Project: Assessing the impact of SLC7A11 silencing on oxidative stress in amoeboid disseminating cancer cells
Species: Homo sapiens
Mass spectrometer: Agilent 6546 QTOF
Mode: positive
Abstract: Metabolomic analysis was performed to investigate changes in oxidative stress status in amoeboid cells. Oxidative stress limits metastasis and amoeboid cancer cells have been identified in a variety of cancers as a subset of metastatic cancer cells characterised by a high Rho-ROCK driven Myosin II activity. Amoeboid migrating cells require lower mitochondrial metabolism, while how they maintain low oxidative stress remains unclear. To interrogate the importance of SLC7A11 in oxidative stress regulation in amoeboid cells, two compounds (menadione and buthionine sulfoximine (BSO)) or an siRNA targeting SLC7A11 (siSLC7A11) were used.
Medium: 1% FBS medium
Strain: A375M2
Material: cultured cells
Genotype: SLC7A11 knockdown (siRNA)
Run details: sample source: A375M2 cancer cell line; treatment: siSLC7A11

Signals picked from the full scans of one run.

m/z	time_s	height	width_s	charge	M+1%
1123.388	717	1.5e4	6	1	77
1050.428	717	1.4e4	6	-	-
1122.056	717	1.4e4	8	1	104
1123.180	717	1.4e4	7	-	-
1203.341	717	1.4e4	7	-	-
1203.554	717	1.4e4	7	1	86
1120.651	717	1.3e4	9	-	-
1292.595	717	1.3e4	7	-	-
1051.989	717	1.3e4	7	1	75
1054.368	717	1.3e4	7	-	-
1120.268	717	1.3e4	10	3	142
1201.622	717	1.3e4	8	2	108
1120.052	717	1.2e4	8	3	189
1123.527	717	1.2e4	7	1	79
1124.447	717	1.2e4	5	-	-
1050.116	717	1.2e4	8	2	111
1201.676	717	1.2e4	11	-	-
988.578	717	1.1e4	7	-	-
1052.986	717	1.1e4	9	-	-
1292.676	717	1.1e4	5	-	-
988.759	717	1.1e4	6	1	67
988.630	717	1.1e4	9	-	-
1124.785	717	1.1e4	6	-	-
1064.112	717	1.0e4	5	-	-
1054.426	717	1.0e4	8	-	-
1122.920	717	1.0e4	7	3	182
1294.135	717	1.0e4	10	-	-
1124.849	717	9.8e3	9	1	73
1292.297	717	9.6e3	5	-	-
1294.523	717	9.3e3	5	1	81
1133.520	717	9.3e3	7	-	-
1121.454	717	9.2e3	5	3	219
1064.232	717	9.2e3	10	-	-
988.869	717	8.9e3	9	-	-
1054.494	717	8.6e3	5	-	-
1295.982	717	8.6e3	5	-	-
1054.185	717	8.5e3	9	-	-
1204.831	717	8.5e3	7	-	-
1295.746	717	8.5e3	9	-	-
1294.440	717	8.3e3	4	-	-
1133.452	717	8.2e3	9	-	-
1122.786	717	8.1e3	8	3	200
1134.912	717	8.0e3	12	-	-
1293.908	717	7.8e3	5	-	-
1124.249	717	7.7e3	5	3	157
1202.275	717	7.7e3	4	1	117
991.171	717	7.6e3	7	-	-
1206.480	717	7.2e3	4	-	-
1200.693	717	7.1e3	6	-	-
1133.252	717	7.0e3	10	-	-
1076.538	717	6.5e3	8	-	-
1120.255	718	2.2e4	6	-	-
1200.415	718	2.0e4	7	1	35
1120.323	718	1.9e4	8	-	-
1120.186	718	1.8e4	7	3	113
1053.045	718	1.6e4	7	-	-
988.700	718	1.5e4	5	-	-
1292.520	718	1.4e4	7	-	-
1201.700	718	1.4e4	6	2	76
1050.179	718	1.4e4	6	2	87
989.874	718	1.3e4	6	-	-
1199.982	718	1.2e4	5	2	131
1123.512	718	1.2e4	9	1	79
1292.371	718	1.2e4	8	-	-
1294.210	718	1.2e4	4	-	-
1121.514	718	1.2e4	7	3	124
988.519	718	1.1e4	6	-	-
989.991	718	1.1e4	5	-	-
989.931	718	1.1e4	5	-	-
1124.650	718	1.1e4	8	-	-
1200.636	718	1.0e4	10	-	-
1294.289	718	1.0e4	5	-	-
1292.611	718	1.0e4	7	-	-
1120.666	718	1.0e4	12	-	-
1053.300	718	9.6e3	8	1	90
1293.978	718	9.3e3	4	-	-
1215.911	718	9.3e3	4	-	-
1126.253	718	9.3e3	4	-	-
1294.052	718	9.2e3	7	-	-
990.048	718	8.9e3	6	-	-
1203.136	718	8.8e3	5	2	106
1203.770	718	8.8e3	6	1	100
1204.691	718	8.6e3	4	-	-
1124.573	718	8.6e3	6	-	-
988.459	718	8.5e3	5	-	-
1054.548	718	8.3e3	6	-	-
1296.060	718	8.3e3	6	-	-
991.223	718	7.5e3	9	-	-
1204.626	718	7.2e3	6	2	134
1054.672	718	7.2e3	8	-	-
1133.712	718	6.9e3	6	-	-
1066.610	718	6.8e3	8	-	-
244.154	719	2.4e4	4	-	-
1121.590	719	1.5e4	8	3	126
1051.869	719	1.5e4	9	1	81
1123.189	719	1.4e4	7	-	-
1295.831	719	1.1e4	5	-	-
1201.566	719	1.0e4	8	2	156
1050.053	719	9.5e3	9	2	161
1214.197	719	7.1e3	7	-	-
